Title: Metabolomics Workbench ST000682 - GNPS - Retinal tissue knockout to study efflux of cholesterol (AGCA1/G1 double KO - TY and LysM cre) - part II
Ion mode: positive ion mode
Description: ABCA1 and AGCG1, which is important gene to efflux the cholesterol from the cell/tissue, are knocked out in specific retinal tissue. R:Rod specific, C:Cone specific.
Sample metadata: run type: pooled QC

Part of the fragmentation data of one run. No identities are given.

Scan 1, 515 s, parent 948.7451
70-100% | 948.743
10-30% | 184.072, 413.265
0-10% | 301.139, 366.264, 568.566, 670.611, 691.419, 691.525, 691.640

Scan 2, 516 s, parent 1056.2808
70-100% | 1048.776
30-70% | 1056.280
0-10% | 184.073, 355.070, 371.101, 445.121

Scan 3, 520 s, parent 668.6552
70-100% | 149.023, 618.615
30-70% | 264.270
10-30% | 636.603, 636.640, 650.636
0-10% | 158.963, 250.252, 282.287, 297.283, 619.633, 650.673

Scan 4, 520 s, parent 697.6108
70-100% | 668.641
30-70% | 618.618
10-30% | 59.062, 149.022, 264.269, 636.570, 636.634, 650.634, 650.658, 697.608
0-10% | 282.272, 297.280, 368.389, 582.523, 588.629, 619.620, 636.426, 668.535

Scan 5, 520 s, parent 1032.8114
70-100% | 996.740
10-30% | 974.759, 1032.801
0-10% | 813.676, 937.668

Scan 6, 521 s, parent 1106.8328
70-100% | 1048.773, 1074.790
30-70% | 1106.830
10-30% | 184.073

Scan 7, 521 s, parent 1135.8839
70-100% | 1048.775
10-30% | 1074.785, 1077.805, 1106.826

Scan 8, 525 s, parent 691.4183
70-100% | 413.266
30-70% | 301.140, 691.410
10-30% | 366.263

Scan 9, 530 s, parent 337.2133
70-100% | 149.023
30-70% | 59.063
10-30% | 121.028

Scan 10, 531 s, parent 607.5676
70-100% | 607.564
30-70% | 478.387
10-30% | 149.022, 391.281
0-10% | 167.033, 279.162

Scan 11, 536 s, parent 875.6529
70-100% | 875.656
30-70% | 672.625, 810.601, 870.698
10-30% | 525.428
0-10% | 59.063, 385.276, 788.630, 810.478, 835.662, 853.661

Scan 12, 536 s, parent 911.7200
70-100% | 875.653
10-30% | 672.629, 810.597, 870.699, 875.272, 876.265
0-10% | 525.432, 911.715

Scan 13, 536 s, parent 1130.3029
70-100% | 1130.296
10-30% | 371.101, 445.119, 875.652
0-10% | 297.082, 299.062, 355.069, 359.028, 429.084, 503.107, 519.141, 525.431, 672.625, 810.603, 870.699, 875.271, 876.265, 911.722

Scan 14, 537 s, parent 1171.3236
70-100% | 1130.298, 1171.322
10-30% | 371.101
0-10% | 355.070, 429.089, 445.120, 875.655

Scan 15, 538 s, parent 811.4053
70-100% | 811.403
10-30% | 415.273, 709.382
0-10% | 184.073, 234.185, 276.196, 415.204, 415.228, 415.317, 626.527, 628.558, 752.553

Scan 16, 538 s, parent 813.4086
70-100% | 811.406
30-70% | 709.384, 811.604, 813.404
10-30% | 711.382
0-10% | 184.073, 415.272, 628.539, 811.767

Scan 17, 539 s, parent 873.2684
70-100% | 873.266
30-70% | 832.243
10-30% | 355.070
0-10% | 59.063, 239.094, 299.061, 359.029, 415.037, 429.087, 503.109

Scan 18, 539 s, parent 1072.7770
70-100% | 873.268
30-70% | 1072.775
10-30% | 832.244

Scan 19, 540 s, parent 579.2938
70-100% | 301.141
10-30% | 579.291
0-10% | 366.262, 380.278

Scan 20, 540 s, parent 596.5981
70-100% | 301.141
30-70% | 596.598
10-30% | 579.292, 579.538
0-10% | 366.264

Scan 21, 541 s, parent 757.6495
70-100% | 647.461, 734.568
10-30% | 184.071, 721.496, 757.651
0-10% | 721.582

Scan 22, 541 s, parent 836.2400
70-100% | 834.603, 836.240
30-70% | 647.459, 651.533, 734.571
10-30% | 184.073, 757.650, 834.244
0-10% | 355.070, 356.074, 357.070, 721.485, 721.553, 834.515

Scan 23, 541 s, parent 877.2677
70-100% | 834.604, 836.242
30-70% | 647.458, 651.535, 836.563
10-30% | 357.066, 734.572, 757.645, 834.236, 877.261
0-10% | 184.070, 355.073, 356.074, 721.576, 834.262, 835.243

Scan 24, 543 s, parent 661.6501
70-100% | 626.613
10-30% | 661.646
0-10% | 269.226, 346.336, 360.353

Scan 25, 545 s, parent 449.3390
70-100% | 59.063
10-30% | 352.359, 449.339

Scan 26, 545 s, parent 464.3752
70-100% | 449.340
10-30% | 74.097, 352.353
0-10% | 352.245, 464.375

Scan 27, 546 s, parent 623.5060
70-100% | 449.338
30-70% | 623.505
10-30% | 352.355, 464.373
0-10% | 337.277, 352.249, 464.289, 606.623

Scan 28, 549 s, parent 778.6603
70-100% | 696.600
30-70% | 778.653
10-30% | 680.627, 743.625
0-10% | 491.339, 581.542, 761.634

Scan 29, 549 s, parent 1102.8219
70-100% | 1102.822
10-30% | 696.599, 778.648
0-10% | 184.072, 271.049, 491.340, 507.339, 581.543, 680.620, 743.621, 761.636, 778.757, 779.055

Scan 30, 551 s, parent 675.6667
70-100% | 640.626
30-70% | 360.349, 641.693, 642.472, 642.880
10-30% | 638.591, 642.082, 642.299, 642.666
0-10% | 281.282, 642.119, 658.637, 675.663

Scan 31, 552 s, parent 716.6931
70-100% | 640.628, 716.692
30-70% | 360.352
10-30% | 59.063

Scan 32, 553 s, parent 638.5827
70-100% | 361.355
30-70% | 362.357
10-30% | 621.306

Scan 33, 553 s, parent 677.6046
70-100% | 642.635
10-30% | 360.352, 361.356, 362.358, 639.624, 641.633
0-10% | 640.625, 660.646

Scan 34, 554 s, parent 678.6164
70-100% | 643.637
30-70% | 642.636
10-30% | 361.356, 362.359
0-10% | 360.352, 641.630

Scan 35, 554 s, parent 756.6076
70-100% | 643.636, 756.608
10-30% | 355.252, 696.589
0-10% | 337.243, 362.360, 373.262, 641.635, 642.639, 678.680, 680.625, 745.738, 746.708

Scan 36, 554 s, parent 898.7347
70-100% | 756.611, 898.731
30-70% | 643.637, 696.589
10-30% | 355.254, 553.461, 881.710
0-10% | 373.264, 385.274, 642.634, 746.725

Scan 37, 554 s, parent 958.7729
70-100% | 680.621
30-70% | 301.141, 958.776
10-30% | 756.607, 898.732
0-10% | 553.463, 643.641, 696.582, 881.705

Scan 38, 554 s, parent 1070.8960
70-100% | 680.623
10-30% | 301.141, 413.266, 958.777, 1070.899
0-10% | 756.609, 898.730

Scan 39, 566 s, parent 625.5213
70-100% | 478.388
30-70% | 625.518
10-30% | 352.356
0-10% | 352.249

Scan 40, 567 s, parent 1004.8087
70-100% | 817.611, 1004.802
10-30% | 184.073, 840.683
0-10% | 655.568, 840.586

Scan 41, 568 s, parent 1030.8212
70-100% | 1030.821
30-70% | 1004.807
10-30% | 817.611
0-10% | 184.073

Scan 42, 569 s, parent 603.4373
70-100% | 366.260
30-70% | 380.278, 492.408
10-30% | 149.023, 279.095, 603.435
0-10% | 123.116, 135.115, 197.080, 219.058, 265.254, 307.101, 337.206, 337.247, 363.191, 366.215, 366.359, 492.261

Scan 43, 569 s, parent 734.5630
70-100% | 734.568
30-70% | 184.073, 603.535, 724.684
10-30% | 366.268, 492.401
0-10% | 265.256, 325.309, 380.285, 440.404, 603.449, 603.638, 706.702, 724.501

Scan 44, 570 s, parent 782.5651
70-100% | 734.566
30-70% | 184.073, 603.534, 724.689
10-30% | 782.573
0-10% | 366.266, 492.411

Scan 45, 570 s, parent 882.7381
70-100% | 413.266
30-70% | 734.567
10-30% | 603.531, 724.689, 782.572, 803.543
0-10% | 184.075, 724.661, 743.465, 803.676

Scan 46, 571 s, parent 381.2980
70-100% | 301.141
10-30% | 102.128, 103.131
0-10% | 381.293

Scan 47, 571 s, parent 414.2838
70-100% | 301.139
10-30% | 381.285
0-10% | 302.147

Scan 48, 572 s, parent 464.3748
70-100% | 414.270
30-70% | 301.140
10-30% | 74.097, 440.286, 464.373
0-10% | 381.287

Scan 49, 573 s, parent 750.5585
70-100% | 579.535
30-70% | 750.556
10-30% | 694.534

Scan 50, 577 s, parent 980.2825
70-100% | 980.280
10-30% | 429.089, 503.108
0-10% | 221.084, 225.042, 239.094, 281.051, 295.104, 299.062, 341.018, 355.071, 359.029, 369.122, 415.038, 963.253, 977.145

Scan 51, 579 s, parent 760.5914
70-100% | 413.266, 603.531, 760.581
10-30% | 184.072
0-10% | 301.140

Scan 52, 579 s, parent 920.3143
70-100% | 603.538, 760.582
30-70% | 413.266, 806.571
10-30% | 184.072, 920.321
0-10% | 760.714, 806.439, 806.486

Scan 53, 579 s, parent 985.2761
70-100% | 985.272
30-70% | 603.533, 760.584, 806.569
10-30% | 413.266, 920.318
0-10% | 184.071, 239.094, 295.103, 300.062, 369.120, 506.105, 760.737, 806.440, 920.572, 920.727, 920.767

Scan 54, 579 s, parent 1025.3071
70-100% | 985.273, 1025.301
10-30% | 413.266, 603.538, 760.587, 806.567, 920.320
0-10% | 59.062, 431.088, 920.756

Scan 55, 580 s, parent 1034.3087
70-100% | 985.270, 1025.313
10-30% | 603.541, 760.584, 920.306
0-10% | 413.269, 806.575

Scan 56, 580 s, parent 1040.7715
70-100% | 1040.772
30-70% | 1025.303
10-30% | 695.500, 985.269, 1034.840
0-10% | 184.073, 413.269, 603.539, 760.600, 806.572, 920.320, 1034.295

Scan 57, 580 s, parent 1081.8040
70-100% | 1045.730
10-30% | 1040.776
0-10% | 695.508, 1025.313

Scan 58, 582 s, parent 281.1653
70-100% | 150.026, 151.028
30-70% | 149.023
10-30% | 207.092, 281.165
0-10% | 206.089

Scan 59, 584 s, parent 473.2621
70-100% | 301.141, 383.330
10-30% | 473.266
0-10% | 59.063, 383.149

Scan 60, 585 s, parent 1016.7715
70-100% | 966.753
10-30% | 621.488, 740.678, 1016.774
0-10% | 467.410, 495.439, 523.469, 623.510, 966.655
